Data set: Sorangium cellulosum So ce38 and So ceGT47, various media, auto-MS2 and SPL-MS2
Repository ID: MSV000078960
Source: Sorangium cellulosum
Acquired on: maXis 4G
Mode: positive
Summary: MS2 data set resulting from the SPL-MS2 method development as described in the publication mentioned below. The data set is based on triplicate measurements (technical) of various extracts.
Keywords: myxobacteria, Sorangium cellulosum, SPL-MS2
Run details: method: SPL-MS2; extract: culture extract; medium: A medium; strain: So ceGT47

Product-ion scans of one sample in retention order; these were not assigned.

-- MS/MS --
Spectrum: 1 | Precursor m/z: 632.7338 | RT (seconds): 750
189.1272 [4]
250.1264 [100]
251.1294 [19]
252.1222 [5]
266.1205 [7]
268.1362 [7]
278.1211 [26]
279.1242 [6]
296.1317 [6]
354.1881 [13]
355.1901 [4]
372.1982 [16]
373.2008 [5]
382.1812 [4]
384.1975 [5]
396.1979 [7]
398.2133 [4]
400.1945 [4]
402.2080 [4]
414.2083 [10]
424.1902 [4]
442.2043 [14]
443.2062 [5]
460.2146 [22]
461.2171 [5]
472.2508 [3]
560.3180 [8]
561.3209 [4]
578.3289 [23]
579.3311 [9]
596.3395 [34]
597.3434 [16]
598.3438 [5]
614.3505 [33]
615.3526 [17]
616.3524 [3]

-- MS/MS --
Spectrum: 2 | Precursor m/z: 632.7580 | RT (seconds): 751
248.1098 [4]
250.1258 [100]
251.1290 [13]
252.1239 [5]
266.1217 [4]
267.1313 [6]
268.1345 [6]
278.1206 [30]
279.1241 [6]
296.1318 [5]
354.1878 [12]
355.1905 [4]
358.1824 [6]
372.1996 [13]
373.2006 [6]
382.1855 [4]
384.1985 [4]
396.1993 [8]
414.2091 [7]
424.1935 [7]
442.2037 [13]
443.2055 [4]
444.2166 [4]
460.2131 [20]
461.2163 [8]
542.3065 [5]
560.3185 [7]
561.3228 [7]
578.3280 [26]
579.3303 [11]
580.3251 [4]
596.3380 [39]
597.3425 [16]
598.3412 [8]
614.3502 [30]
615.3531 [13]

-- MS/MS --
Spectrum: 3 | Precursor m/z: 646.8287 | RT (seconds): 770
165.1283 [5]
189.1279 [4]
250.1261 [100]
251.1292 [14]
252.1231 [4]
266.1210 [8]
267.1287 [4]
268.1361 [10]
278.1207 [16]
368.2042 [11]
372.1980 [6]
386.2134 [16]
398.2149 [6]
410.2141 [10]
411.2170 [4]
412.2266 [5]
416.2230 [4]
428.2258 [9]
429.2276 [4]
438.2082 [5]
446.2349 [4]
456.2188 [12]
474.2296 [16]
475.2332 [6]
486.2671 [4]
504.2737 [4]
574.3340 [9]
575.3359 [4]
592.3444 [23]
593.3475 [10]
610.3547 [38]
611.3577 [15]
612.3604 [5]
628.3654 [32]
629.3699 [13]
630.3700 [4]

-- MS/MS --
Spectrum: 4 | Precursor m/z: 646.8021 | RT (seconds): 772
222.0939 [5]
250.1263 [100]
251.1295 [12]
252.1229 [5]
264.1404 [6]
266.1200 [10]
267.1246 [6]
268.1357 [10]
278.1203 [20]
287.1313 [5]
292.1352 [5]
296.1304 [6]
368.2060 [8]
372.1999 [5]
386.2145 [12]
396.1979 [7]
398.2142 [9]
410.2134 [7]
412.2268 [6]
428.2248 [14]
456.2195 [12]
457.2263 [5]
474.2306 [19]
475.2339 [5]
486.2673 [9]
489.2839 [6]
574.3339 [11]
575.3364 [7]
592.3466 [33]
593.3475 [11]
610.3545 [40]
611.3569 [16]
612.3573 [9]
628.3643 [31]
629.3676 [12]
630.3676 [8]

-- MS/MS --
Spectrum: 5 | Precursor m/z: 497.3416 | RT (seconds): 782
184.0736 [100]
185.0766 [11]
258.1107 [13]
313.2738 [16]
401.1940 [7]
478.3290 [27]
479.3304 [5]
497.3427 [20]

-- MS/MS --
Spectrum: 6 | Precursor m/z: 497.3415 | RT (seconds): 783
184.0741 [100]
185.0773 [6]
258.1109 [5]
313.2735 [11]
314.2780 [7]
478.3284 [16]
479.3308 [4]
497.3432 [24]

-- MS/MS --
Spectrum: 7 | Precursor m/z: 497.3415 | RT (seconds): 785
184.0739 [100]
185.0773 [10]
258.1096 [13]
313.2747 [17]
478.3307 [16]
497.3421 [27]

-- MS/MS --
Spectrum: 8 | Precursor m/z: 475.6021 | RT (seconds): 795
159.1172 [43]
165.1276 [30]
171.1174 [33]
173.1327 [49]
183.1175 [55]
185.1330 [54]
187.1490 [56]
191.1428 [30]
195.1165 [37]
197.1331 [35]
199.1487 [51]
201.1639 [44]
209.1328 [50]
211.1487 [55]
213.1640 [38]
217.1584 [35]
223.1480 [48]
225.1651 [37]
227.1433 [33]
229.1222 [30]
229.1592 [45]
231.1752 [31]
237.1641 [35]
239.1793 [33]
251.1792 [30]
285.1483 [45]
287.1637 [48]
297.1841 [30]
297.2211 [42]
303.1586 [39]
315.1954 [34]
325.1800 [34]
343.1890 [35]
439.2836 [71]
457.2939 [100]
458.2970 [33]

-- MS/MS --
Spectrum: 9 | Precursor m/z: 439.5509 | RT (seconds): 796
159.1181 [35]
171.1174 [32]
173.1317 [37]
183.1178 [45]
185.1329 [50]
187.1472 [42]
195.1164 [47]
197.1326 [75]
199.1482 [52]
201.1647 [32]
207.1001 [30]
207.1176 [31]
209.1328 [47]
211.1478 [100]
213.1640 [49]
215.1070 [31]
221.1331 [30]
223.1477 [48]
224.1522 [33]
225.1641 [57]
235.1464 [41]
237.1640 [47]
239.1791 [52]
247.1477 [31]
249.1646 [36]
251.1795 [30]
252.1837 [29]
269.1543 [27]
279.1737 [28]
279.2098 [34]
293.2256 [28]
297.1837 [25]
315.1947 [32]
327.1941 [31]
353.2110 [71]
421.2726 [62]

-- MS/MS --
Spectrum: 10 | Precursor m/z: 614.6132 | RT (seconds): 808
193.0866 [6]
250.1262 [100]
251.1308 [9]
266.1190 [7]
267.1274 [6]
268.1362 [33]
269.1392 [10]
278.1208 [24]
279.1231 [7]
296.1313 [6]
354.1893 [7]
372.1999 [9]
414.2073 [9]
430.2037 [5]
441.3712 [5]
442.2034 [23]
443.2054 [13]
460.2154 [41]
461.2168 [14]
462.2168 [9]
522.3551 [30]
523.3564 [17]
559.8355 [6]
578.3292 [21]
579.3268 [11]
596.3395 [78]
597.3424 [28]
598.3380 [9]
599.3372 [5]

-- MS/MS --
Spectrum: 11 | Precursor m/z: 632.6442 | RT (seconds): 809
250.1264 [100]
251.1289 [16]
252.1239 [4]
266.1211 [7]
268.1368 [28]
269.1393 [6]
278.1215 [22]
279.1240 [4]
296.1320 [5]
311.1988 [4]
354.1893 [3]
370.1848 [3]
372.1987 [6]
384.1994 [4]
414.2093 [5]
442.2045 [28]
443.2074 [9]
460.2150 [46]
461.2190 [13]
462.2177 [3]
560.3170 [4]
578.3282 [16]
579.3318 [6]
596.3408 [59]
597.3426 [25]
598.3416 [6]
614.3499 [30]
615.3553 [10]
616.3516 [3]

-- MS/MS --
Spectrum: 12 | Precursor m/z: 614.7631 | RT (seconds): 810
250.1264 [100]
251.1292 [14]
252.1237 [3]
266.1209 [7]
268.1366 [22]
269.1407 [6]
278.1208 [17]
279.1242 [5]
283.2059 [3]
296.1325 [5]
372.1985 [5]
384.2005 [5]
414.2100 [4]
442.2053 [17]
443.2065 [7]
460.2146 [40]
461.2201 [9]
462.2151 [4]
560.3192 [5]
578.3292 [14]
579.3301 [5]
596.3397 [81]
597.3420 [34]
598.3433 [10]

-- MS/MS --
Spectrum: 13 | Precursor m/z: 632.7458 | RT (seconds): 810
250.1269 [100]
251.1296 [17]
252.1233 [4]
266.1212 [6]
268.1371 [24]
269.1395 [4]
278.1211 [22]
279.1240 [3]
296.1314 [5]
311.2007 [3]
354.1887 [3]
372.1988 [4]
442.2045 [20]
443.2077 [6]
460.2151 [41]
461.2180 [13]
560.3182 [4]
578.3291 [12]
579.3315 [4]
596.3409 [56]
597.3431 [20]
598.3423 [6]
614.3508 [23]
615.3535 [11]
616.3544 [3]

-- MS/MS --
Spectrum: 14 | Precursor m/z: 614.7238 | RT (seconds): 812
222.1315 [3]
250.1263 [100]
251.1293 [13]
252.1236 [6]
266.1215 [6]
268.1364 [25]
269.1401 [4]
278.1201 [27]
279.1253 [3]
296.1321 [5]
311.2016 [3]
354.1887 [4]
372.1982 [5]
384.1999 [3]
414.2089 [4]
442.2038 [21]
443.2080 [7]
460.2145 [41]
461.2167 [12]
560.3175 [4]
578.3290 [14]
579.3312 [5]
596.3400 [73]
597.3427 [28]
598.3434 [11]

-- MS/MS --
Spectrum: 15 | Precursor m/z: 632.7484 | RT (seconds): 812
250.1268 [100]
251.1294 [13]
252.1230 [3]
266.1211 [6]
268.1370 [21]
269.1395 [3]
278.1210 [17]
279.1240 [3]
296.1318 [4]
354.1880 [3]
372.1984 [4]
384.1985 [3]
442.2040 [21]
443.2065 [6]
460.2152 [36]
461.2175 [10]
560.3177 [4]
578.3292 [11]
579.3316 [4]
596.3406 [52]
597.3436 [18]
598.3423 [6]
614.3506 [23]
615.3526 [10]

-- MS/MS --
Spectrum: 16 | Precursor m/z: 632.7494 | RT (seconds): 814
250.1263 [100]
251.1293 [19]
252.1228 [5]
266.1210 [8]
267.1270 [3]
268.1366 [26]
269.1398 [4]
278.1205 [19]
279.1243 [5]
296.1313 [5]
354.1883 [4]
372.1981 [7]
396.1988 [3]
414.2085 [4]
442.2044 [25]
443.2063 [7]
460.2141 [45]
461.2170 [14]
462.2159 [4]
560.3167 [5]
578.3282 [16]
579.3303 [5]
596.3398 [60]
597.3424 [18]
598.3412 [6]
614.3502 [30]
615.3524 [12]
616.3521 [4]

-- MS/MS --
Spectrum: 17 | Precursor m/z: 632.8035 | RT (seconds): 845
189.1277 [8]
207.1384 [6]
222.0943 [7]
250.1262 [100]
251.1301 [18]
252.1233 [7]
266.1210 [16]
267.1288 [7]
268.1366 [13]
278.1207 [38]
279.1237 [6]
296.1304 [9]
354.1884 [22]
372.1985 [22]
373.2007 [8]
382.1837 [6]
384.1991 [9]
396.1977 [6]
400.1921 [12]
402.2086 [9]
412.1957 [6]
424.1930 [7]
430.2040 [15]
442.2044 [17]
460.2118 [22]
461.2167 [7]
542.3065 [8]
560.3165 [21]
561.3223 [8]
578.3270 [58]
579.3309 [20]
596.3387 [67]
597.3420 [30]
598.3393 [8]
614.3503 [13]
615.3499 [6]

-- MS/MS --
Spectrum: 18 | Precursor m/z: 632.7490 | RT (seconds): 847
189.1273 [9]
207.1378 [5]
250.1263 [100]
251.1293 [17]
252.1233 [5]
266.1212 [16]
267.1277 [7]
268.1366 [12]
278.1211 [31]
279.1235 [5]
296.1317 [7]
354.1877 [20]
355.1915 [5]
358.1823 [5]
370.1823 [6]
372.1987 [21]
373.2018 [6]
384.1983 [8]
396.1976 [5]
400.1931 [10]
402.2087 [8]
412.1929 [4]
424.1934 [4]
430.2040 [14]
442.2032 [12]
460.2147 [16]
461.2177 [5]
542.3063 [6]
560.3176 [19]
561.3220 [7]
578.3291 [52]
579.3318 [19]
596.3400 [78]
597.3430 [28]
598.3423 [8]
614.3491 [10]

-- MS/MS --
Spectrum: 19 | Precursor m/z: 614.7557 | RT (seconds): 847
189.1281 [10]
250.1261 [98]
251.1296 [19]
266.1208 [15]
267.1285 [6]
268.1362 [22]
278.1212 [36]
279.1205 [5]
287.1340 [5]
296.1335 [10]
332.1684 [6]
354.1877 [28]
370.1841 [9]
372.1980 [15]
373.2027 [10]
384.1989 [7]
400.1941 [12]
402.2093 [8]
414.2053 [7]
424.1909 [5]
430.2016 [11]
442.2039 [12]
443.2054 [5]
454.2401 [9]
460.2152 [24]
461.2189 [7]
542.3047 [9]
560.3188 [15]
561.3187 [8]
578.3283 [46]
579.3327 [15]
580.3325 [11]
596.3398 [100]
597.3412 [41]
598.3404 [11]
599.3400 [8]

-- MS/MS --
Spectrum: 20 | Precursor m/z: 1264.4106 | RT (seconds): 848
560.3168 [3]
578.3285 [11]
579.3312 [4]
596.3397 [100]
597.3427 [39]
598.3420 [11]
599.3438 [4]
614.3503 [61]
615.3526 [24]
616.3538 [8]
632.3606 [3]

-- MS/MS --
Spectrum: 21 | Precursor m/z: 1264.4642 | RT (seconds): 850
560.3154 [4]
578.3279 [7]
579.3311 [3]
596.3384 [100]
597.3423 [38]
598.3398 [10]
599.3456 [4]
614.3492 [66]
615.3523 [26]
616.3503 [10]
632.3600 [39]
633.3644 [14]
634.3671 [4]
1134.6578 [3]

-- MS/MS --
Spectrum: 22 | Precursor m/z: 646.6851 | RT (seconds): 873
189.1279 [11]
207.1377 [7]
250.1261 [100]
251.1305 [18]
252.1241 [7]
266.1206 [16]
267.1276 [10]
268.1366 [21]
278.1217 [23]
296.1303 [8]
307.2036 [9]
368.2051 [11]
372.1999 [9]
384.1984 [15]
386.2148 [23]
387.2184 [10]
396.2018 [7]
398.2120 [9]
410.2151 [8]
414.2112 [10]
416.2266 [12]
428.2190 [8]
432.2223 [8]
438.2083 [15]
456.2187 [11]
474.2311 [15]
475.2352 [7]
574.3341 [25]
575.3339 [10]
592.3438 [75]
593.3474 [21]
594.3434 [10]
610.3544 [93]
611.3565 [47]
612.3585 [14]
628.3672 [9]

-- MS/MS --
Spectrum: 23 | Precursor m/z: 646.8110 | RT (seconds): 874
189.1280 [10]
203.1424 [8]
248.1125 [7]
250.1260 [100]
251.1293 [17]
266.1196 [25]
267.1280 [13]
268.1364 [17]
278.1208 [20]
296.1323 [11]
368.2041 [16]
369.2061 [8]
372.1986 [7]
384.1989 [15]
385.2014 [7]
386.2141 [26]
387.2176 [7]
398.2151 [10]
414.2085 [16]
416.2230 [16]
426.2112 [11]
432.2186 [8]
438.2083 [7]
444.2191 [14]
456.2194 [15]
474.2299 [18]
556.3214 [9]
574.3323 [17]
592.3428 [77]
593.3462 [33]
594.3489 [9]
598.3531 [7]
610.3547 [93]
611.3574 [43]
612.3574 [15]
628.3641 [11]

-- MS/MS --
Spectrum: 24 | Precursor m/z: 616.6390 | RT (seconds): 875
165.1277 [3]
250.1263 [75]
251.1301 [16]
252.1237 [4]
266.1209 [11]
267.1262 [4]
268.1362 [24]
269.1400 [4]
278.1208 [19]
296.1311 [8]
320.1307 [6]
354.1883 [4]
372.1984 [7]
398.2138 [5]
408.1987 [6]
426.2083 [29]
427.2117 [11]
428.2128 [4]
444.2199 [100]
445.2224 [20]
446.2227 [7]
462.2284 [3]
544.3231 [5]
562.3322 [8]
563.3344 [3]
580.3445 [24]
581.3488 [8]
598.3548 [64]
599.3588 [23]
600.3585 [7]

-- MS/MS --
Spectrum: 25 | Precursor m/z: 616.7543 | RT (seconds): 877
165.1277 [3]
222.1303 [4]
250.1264 [84]
251.1295 [16]
252.1219 [5]
266.1209 [12]
267.1273 [6]
268.1364 [23]
269.1401 [4]
278.1212 [15]
279.1231 [3]
292.1364 [4]
296.1321 [8]
320.1315 [4]
354.1880 [4]
358.1827 [5]
372.1988 [10]
398.2142 [6]
408.1990 [4]
426.2091 [35]
427.2120 [9]
444.2202 [100]
445.2227 [29]
446.2220 [6]
462.2294 [4]
544.3246 [5]
562.3342 [10]
563.3379 [3]
580.3448 [26]
581.3474 [10]
582.3446 [3]
598.3554 [67]
599.3583 [26]
600.3557 [8]

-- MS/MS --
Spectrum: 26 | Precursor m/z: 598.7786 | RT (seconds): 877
250.1260 [98]
251.1281 [13]
252.1207 [13]
266.1208 [14]
267.1293 [10]
268.1346 [16]
269.1419 [6]
277.1949 [6]
278.1197 [33]
296.1329 [11]
354.1892 [6]
358.1809 [6]
372.1979 [15]
398.2167 [7]
408.1970 [8]
426.2085 [46]
427.2115 [14]
444.2196 [100]
445.2228 [39]
446.2210 [10]
544.3229 [10]
545.3245 [7]
562.3323 [18]
563.3345 [7]
580.3428 [46]
581.3471 [15]
582.3479 [6]

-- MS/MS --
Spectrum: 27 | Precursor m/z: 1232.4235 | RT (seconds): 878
250.1259 [4]
444.2192 [26]
445.2246 [8]
462.2274 [4]
562.3313 [3]
580.3444 [20]
581.3455 [5]
598.3554 [100]
599.3587 [42]
600.3557 [14]
601.3533 [6]

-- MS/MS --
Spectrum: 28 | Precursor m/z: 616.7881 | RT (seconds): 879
222.1302 [5]
250.1263 [75]
251.1284 [15]
252.1204 [5]
266.1209 [10]
267.1279 [6]
268.1356 [27]
278.1207 [23]
279.1226 [5]
292.1360 [7]
296.1309 [9]
322.1487 [5]
354.1873 [5]
359.1851 [5]
372.2007 [7]
373.2028 [4]
398.2165 [9]
399.2166 [6]
426.2086 [43]
427.2112 [6]
444.2199 [100]
445.2243 [28]
446.2209 [6]
456.2570 [5]
462.2238 [5]
544.3267 [6]
562.3335 [10]
563.3378 [5]
580.3456 [17]
581.3502 [10]
598.3552 [51]
599.3590 [29]
600.3619 [6]
601.3691 [5]

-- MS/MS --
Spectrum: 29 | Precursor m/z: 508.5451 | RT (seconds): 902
336.3266 [15]
337.3294 [7]
367.3205 [100]
368.3238 [41]
369.3284 [4]

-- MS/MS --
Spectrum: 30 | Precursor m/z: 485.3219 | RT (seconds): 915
423.3223 [6]
424.3281 [4]
445.3328 [5]
463.3422 [13]
464.3424 [4]
467.3123 [5]
485.3218 [100]

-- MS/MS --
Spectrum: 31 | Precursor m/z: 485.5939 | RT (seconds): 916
423.3250 [40]
463.3392 [100]
464.3435 [31]
467.3104 [32]

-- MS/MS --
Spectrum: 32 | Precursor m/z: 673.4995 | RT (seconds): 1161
239.2377 [10]
335.2166 [10]
336.2235 [6]
530.4652 [6]
563.3903 [7]
647.4936 [5]
671.4818 [35]
673.4991 [100]

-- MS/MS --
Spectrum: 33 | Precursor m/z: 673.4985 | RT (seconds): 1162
385.2921 [6]
531.4719 [8]
647.4833 [6]
671.4851 [11]
673.4980 [100]

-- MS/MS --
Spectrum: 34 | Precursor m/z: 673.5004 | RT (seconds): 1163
239.2364 [5]
335.2175 [6]
530.4617 [5]
531.4723 [5]
631.5051 [4]
671.4835 [11]
673.4995 [100]

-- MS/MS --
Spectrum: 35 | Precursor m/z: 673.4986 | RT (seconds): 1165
533.4868 [4]
623.5125 [5]
629.4556 [4]
671.4458 [6]
671.4840 [7]
673.4991 [100]

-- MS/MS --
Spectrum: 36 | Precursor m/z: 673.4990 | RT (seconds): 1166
623.5190 [5]
671.4827 [7]
673.4999 [100]

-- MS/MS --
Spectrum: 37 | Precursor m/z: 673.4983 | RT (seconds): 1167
671.4850 [7]
673.4990 [100]

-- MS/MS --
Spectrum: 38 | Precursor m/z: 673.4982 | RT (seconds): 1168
663.4507 [7]
664.4617 [6]
671.4794 [7]
673.4988 [100]

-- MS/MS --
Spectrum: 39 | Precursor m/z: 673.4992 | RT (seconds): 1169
229.1424 [5]
335.2186 [4]
338.2755 [4]
339.2867 [6]
530.4604 [6]
622.5123 [5]
663.4485 [4]
669.5485 [4]
670.5539 [4]
671.4851 [8]
673.4999 [100]

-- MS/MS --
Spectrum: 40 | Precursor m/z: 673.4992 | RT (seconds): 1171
335.2179 [5]
529.4590 [4]
622.5107 [4]
636.4239 [5]
647.4831 [4]
663.4502 [4]
671.4807 [8]
673.4992 [100]
